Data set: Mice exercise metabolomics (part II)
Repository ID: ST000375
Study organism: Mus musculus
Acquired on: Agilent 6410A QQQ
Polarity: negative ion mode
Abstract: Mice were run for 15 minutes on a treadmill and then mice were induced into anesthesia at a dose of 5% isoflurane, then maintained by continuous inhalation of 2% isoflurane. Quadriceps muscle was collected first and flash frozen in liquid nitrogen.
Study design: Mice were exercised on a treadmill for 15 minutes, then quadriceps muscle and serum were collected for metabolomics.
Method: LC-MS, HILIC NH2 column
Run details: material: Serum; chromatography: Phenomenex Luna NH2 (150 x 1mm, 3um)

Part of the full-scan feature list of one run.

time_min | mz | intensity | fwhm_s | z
9.75 | 419.086 | 2.8e3 | 8 | -
9.75 | 157.123 | 1.7e3 | 17 | -
9.75 | 162.840 | 1.4e3 | 49 | -
9.75 | 404.077 | 9.4e2 | 6 | -
9.75 | 535.174 | 8.0e2 | 6 | -
9.77 | 192.999 | 2.3e3 | 12 | -
9.77 | 269.981 | 2.0e3 | 16 | -
9.77 | 212.021 | 1.7e3 | 25 | -
9.77 | 252.968 | 9.7e2 | 14 | -
9.79 | 130.991 | 1.1e3 | 23 | -
9.82 | 287.990 | 1.3e3 | 16 | -
9.89 | 223.013 | 2.2e3 | 17 | -
9.89 | 301.098 | 1.5e3 | 7 | -
9.92 | 188.170 | 9.8e2 | 25 | -
9.92 | 194.991 | 8.3e2 | 20 | -
9.94 | 412.988 | 8.7e2 | 7 | -
9.94 | 221.145 | 8.0e2 | 21 | -
9.95 | 217.013 | 1.5e3 | 15 | -
9.95 | 199.804 | 1.4e3 | 33 | -
9.97 | 371.006 | 1.4e3 | 12 | -
9.97 | 315.106 | 1.0e3 | 14 | -
10.00 | 146.983 | 3.8e3 | 21 | -
10.00 | 171.028 | 3.0e3 | 24 | -
10.00 | 476.153 | 9.3e2 | 10 | -
10.00 | 373.004 | 8.5e2 | 14 | -
10.02 | 416.165 | 8.3e2 | 19 | -
10.04 | 275.090 | 2.2e3 | 7 | 1
10.04 | 301.094 | 1.8e3 | 13 | -
10.04 | 433.121 | 1.4e3 | 13 | -
10.05 | 387.114 | 9.5e2 | 23 | -
10.09 | 1012.032 | 1.2e3 | 16 | -
10.09 | 367.104 | 1.2e3 | 16 | -
10.09 | 277.089 | 1.0e3 | 11 | -
10.09 | 111.008 | 9.8e2 | 14 | -
10.10 | 275.093 | 2.4e3 | 16 | -
10.10 | 910.320 | 9.1e2 | 17 | 1
10.12 | 1041.401 | 2.7e3 | 14 | 1
10.12 | 178.099 | 2.3e3 | 19 | -
10.12 | 577.150 | 1.3e3 | 23 | -
10.14 | 905.338 | 2.7e3 | 19 | -
10.14 | 648.216 | 1.9e3 | 20 | 1
10.14 | 364.130 | 1.7e3 | 19 | -
10.14 | 781.300 | 1.2e3 | 15 | -
10.14 | 217.051 | 1.1e3 | 8 | -
10.14 | 279.070 | 9.8e2 | 8 | -
10.14 | 502.422 | 8.7e2 | 10 | -
10.15 | 519.192 | 1.9e3 | 13 | -
10.15 | 167.013 | 9.3e2 | 6 | -
10.15 | 712.486 | 9.1e2 | 32 | -
10.17 | 151.051 | 2.3e3 | 20 | -
10.17 | 167.102 | 1.5e3 | 20 | -
10.17 | 137.037 | 1.3e3 | 8 | -
10.17 | 307.103 | 8.7e2 | 14 | -
10.17 | 249.030 | 8.4e2 | 5 | -
10.19 | 199.038 | 9.8e2 | 7 | -
10.20 | 822.284 | 1.9e3 | 20 | -
10.20 | 1083.386 | 1.7e3 | 15 | -
10.20 | 837.256 | 1.5e3 | 20 | 1
10.20 | 258.080 | 1.3e3 | 8 | -
10.20 | 562.179 | 1.3e3 | 22 | -
10.20 | 523.204 | 1.0e3 | 13 | -
10.20 | 824.283 | 9.2e2 | 11 | -
10.22 | 160.062 | 2.9e3 | 9 | -
10.22 | 205.022 | 9.9e2 | 12 | -
10.22 | 352.136 | 8.7e2 | 10 | -
10.22 | 635.107 | 8.2e2 | 24 | -
10.24 | 145.060 | 1.7e3 | 24 | -
10.24 | 906.340 | 1.2e3 | 15 | -
10.24 | 205.020 | 1.1e3 | 7 | -
10.25 | 575.152 | 2.4e3 | 25 | -
10.25 | 881.239 | 1.2e3 | 17 | -
10.25 | 665.211 | 1.1e3 | 17 | 1
10.25 | 1084.387 | 1.0e3 | 18 | 1
10.27 | 323.098 | 3.2e3 | 20 | -
10.27 | 823.280 | 2.2e3 | 17 | -
10.27 | 201.052 | 1.9e3 | 6 | -
10.27 | 301.086 | 1.2e3 | 12 | -
10.27 | 633.110 | 9.7e2 | 29 | -
10.27 | 129.019 | 8.4e2 | 16 | -
10.30 | 879.239 | 1.6e3 | 14 | 1
10.30 | 275.095 | 1.5e3 | 9 | -
10.30 | 256.237 | 1.1e3 | 57 | -
10.30 | 332.106 | 9.0e2 | 15 | -
10.32 | 319.057 | 3.0e3 | 29 | 1
10.32 | 268.087 | 1.4e3 | 20 | -
10.32 | 677.093 | 1.4e3 | 16 | -
10.32 | 316.121 | 1.1e3 | 9 | -
10.32 | 324.096 | 1.0e3 | 32 | -
10.35 | 88.042 | 1.2e3 | 9 | -
10.35 | 322.082 | 1.2e3 | 7 | -
10.37 | 146.083 | 2.9e3 | 12 | -
10.37 | 256.079 | 1.9e3 | 11 | -
10.37 | 285.101 | 1.8e3 | 17 | -
10.37 | 356.037 | 1.4e3 | 20 | -
10.37 | 373.002 | 8.2e2 | 23 | -
10.39 | 675.096 | 1.2e3 | 20 | 1
10.39 | 201.044 | 8.5e2 | 9 | -
10.40 | 705.990 | 8.1e2 | 126 | -
10.42 | 458.226 | 2.8e3 | 11 | 1
10.42 | 414.989 | 2.8e3 | 29 | 1
10.42 | 205.019 | 1.4e3 | 23 | -
10.42 | 359.035 | 1.4e3 | 23 | -
10.42 | 416.993 | 1.2e3 | 29 | -
10.42 | 212.025 | 8.8e2 | 6 | -
10.44 | 298.992 | 1.1e3 | 24 | -
10.44 | 413.075 | 1.0e3 | 25 | -
10.44 | 301.086 | 1.0e3 | 19 | -
10.44 | 430.973 | 8.1e2 | 17 | -
10.45 | 379.012 | 1.0e3 | 25 | -
10.45 | 98.953 | 8.3e2 | 6 | -
10.45 | 434.972 | 8.0e2 | 31 | -
10.47 | 412.991 | 3.0e3 | 28 | -
10.47 | 472.948 | 1.5e3 | 31 | -
10.47 | 285.105 | 1.5e3 | 18 | -
10.47 | 377.015 | 1.4e3 | 32 | -
10.47 | 359.040 | 1.2e3 | 25 | -
10.47 | 230.986 | 9.8e2 | 29 | -
10.47 | 132.919 | 8.1e2 | 13 | -
10.47 | 441.070 | 7.9e2 | 6 | -
10.49 | 383.115 | 2.6e3 | 14 | -
10.49 | 470.949 | 1.3e3 | 22 | -
10.50 | 193.054 | 1.5e3 | 35 | -
10.50 | 474.950 | 8.5e2 | 26 | -
10.52 | 309.109 | 2.4e3 | 8 | -
10.52 | 288.986 | 1.3e3 | 16 | -
10.52 | 130.993 | 1.1e3 | 41 | -
10.52 | 280.983 | 1.0e3 | 25 | -
10.52 | 345.093 | 8.9e2 | 8 | -
10.52 | 185.996 | 8.3e2 | 10 | -
10.52 | 227.201 | 8.3e2 | 11 | -
10.54 | 270.976 | 1.8e3 | 20 | -
10.54 | 152.997 | 9.5e2 | 9 | -
10.54 | 405.078 | 8.9e2 | 14 | -
10.55 | 195.812 | 2.5e3 | 52 | -
10.55 | 136.893 | 1.2e3 | 21 | -
10.55 | 436.973 | 8.8e2 | 16 | -
10.55 | 356.033 | 8.2e2 | 15 | -
10.55 | 384.116 | 8.1e2 | 9 | -
10.57 | 134.896 | 2.5e3 | 31 | -
10.59 | 216.099 | 2.2e3 | 15 | -
10.60 | 274.055 | 1.9e3 | 26 | -
10.62 | 173.027 | 1.1e3 | 8 | -
10.64 | 249.038 | 3.0e3 | 41 | -
10.64 | 160.842 | 1.5e3 | 49 | -
10.64 | 171.139 | 1.5e3 | 42 | -
10.67 | 256.850 | 1.2e3 | 13 | -
10.67 | 132.922 | 1.0e3 | 29 | -
10.69 | 298.078 | 1.7e3 | 16 | -
10.69 | 345.089 | 1.0e3 | 46 | -
10.69 | 248.045 | 1.0e3 | 34 | -
10.70 | 185.022 | 1.6e3 | 10 | -
10.70 | 149.046 | 1.4e3 | 10 | -
10.70 | 280.981 | 8.3e2 | 14 | -
10.70 | 177.041 | 8.1e2 | 10 | -
10.72 | 266.804 | 8.4e2 | 26 | -
10.74 | 150.887 | 2.1e3 | 34 | -
10.74 | 258.849 | 1.6e3 | 30 | -
10.74 | 152.885 | 1.5e3 | 37 | -
10.74 | 188.940 | 1.4e3 | 24 | -
10.75 | 181.020 | 1.9e3 | 14 | -
10.75 | 193.054 | 1.3e3 | 33 | -
10.77 | 208.938 | 1.9e3 | 21 | -
10.77 | 200.890 | 1.2e3 | 26 | -
10.79 | 172.958 | 2.5e3 | 37 | -
10.79 | 94.926 | 2.4e3 | 36 | -
10.79 | 238.885 | 9.4e2 | 18 | -
10.79 | 180.927 | 8.5e2 | 20 | -
10.80 | 92.929 | 3.8e3 | 35 | -
10.80 | 286.911 | 9.1e2 | 24 | -
10.82 | 136.893 | 1.1e3 | 24 | -
10.82 | 230.987 | 1.0e3 | 18 | -
10.84 | 152.939 | 1.8e3 | 39 | -
10.84 | 122.968 | 1.1e3 | 33 | -
10.84 | 246.898 | 9.6e2 | 27 | -
10.84 | 270.799 | 8.5e2 | 19 | -
10.84 | 233.000 | 8.1e2 | 26 | -
10.85 | 116.970 | 2.4e3 | 80 | -
10.85 | 232.925 | 1.3e3 | 25 | -
10.85 | 261.057 | 1.2e3 | 11 | -
10.85 | 145.062 | 7.9e2 | 29 | -
10.89 | 176.984 | 2.8e3 | 88 | -
10.89 | 217.085 | 1.2e3 | 8 | -
10.89 | 268.802 | 1.2e3 | 30 | -
10.89 | 154.883 | 8.0e2 | 16 | -
10.92 | 198.893 | 2.1e3 | 26 | -
10.92 | 256.853 | 1.5e3 | 17 | -
10.94 | 469.102 | 2.2e3 | 23 | -
10.94 | 180.929 | 8.5e2 | 13 | -
10.95 | 255.111 | 2.2e3 | 11 | -
10.95 | 127.002 | 8.0e2 | 52 | -
10.97 | 335.081 | 9.0e2 | 18 | -
10.97 | 280.985 | 8.0e2 | 18 | -
10.99 | 130.994 | 9.2e2 | 22 | -
10.99 | 516.886 | 8.7e2 | 7 | -
11.00 | 458.932 | 1.5e3 | 10 | -
11.00 | 545.160 | 9.8e2 | 10 | -
11.02 | 142.021 | 1.3e3 | 62 | -
11.02 | 422.954 | 1.1e3 | 11 | -
11.02 | 705.021 | 1.1e3 | 20 | -
11.02 | 420.956 | 1.1e3 | 21 | -
